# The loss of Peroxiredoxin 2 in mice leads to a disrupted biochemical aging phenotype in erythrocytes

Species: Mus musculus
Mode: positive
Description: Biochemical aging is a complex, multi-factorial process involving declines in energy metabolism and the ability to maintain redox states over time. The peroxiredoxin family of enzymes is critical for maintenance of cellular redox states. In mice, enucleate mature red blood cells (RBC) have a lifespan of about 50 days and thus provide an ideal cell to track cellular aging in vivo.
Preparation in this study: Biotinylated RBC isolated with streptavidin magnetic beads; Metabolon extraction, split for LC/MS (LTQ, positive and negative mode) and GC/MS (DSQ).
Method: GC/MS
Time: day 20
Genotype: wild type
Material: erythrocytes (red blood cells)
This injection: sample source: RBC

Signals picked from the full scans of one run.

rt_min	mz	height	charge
3.02	181.4	4.8e5	-
3.03	187.8	4.0e8	-
3.03	145.4	3.3e6	-
3.03	253.7	4.6e5	-
3.05	220.1	4.6e6	-
3.05	218.6	1.0e6	-
3.05	221.1	6.9e7	1
3.05	205.1	5.9e6	1
3.05	95.0	1.2e6	-
3.05	203.8	3.3e5	-
3.05	216.7	2.8e5	-
3.11	130.1	4.3e6	-
3.11	144.2	1.9e6	-
3.11	159.2	3.2e5	1
3.11	129.0	2.8e5	-
3.14	151.1	6.9e5	-
3.14	244.2	3.3e5	1
3.17	146.5	7.3e5	-
3.17	153.0	4.8e6	1
3.17	155.0	1.8e6	1
3.17	181.1	7.0e5	-
3.17	145.8	5.7e5	-
3.17	183.1	3.4e5	-
3.17	117.0	3.0e5	-
3.18	147.1	8.1e6	1
3.18	66.1	8.9e5	-
3.18	131.3	5.0e5	-
3.18	152.0	3.6e5	-
3.18	93.0	3.6e5	-
3.18	79.0	3.3e5	-
3.18	52.1	3.2e5	-
3.18	145.1	3.1e5	-
3.20	116.1	3.6e5	-
3.25	71.8	5.9e5	-
3.27	133.1	3.0e5	-
3.27	149.1	4.2e5	-
3.29	56.1	1.1e6	-
3.29	69.1	6.3e5	-
3.30	144.1	6.9e5	-
3.30	71.7	3.6e5	-
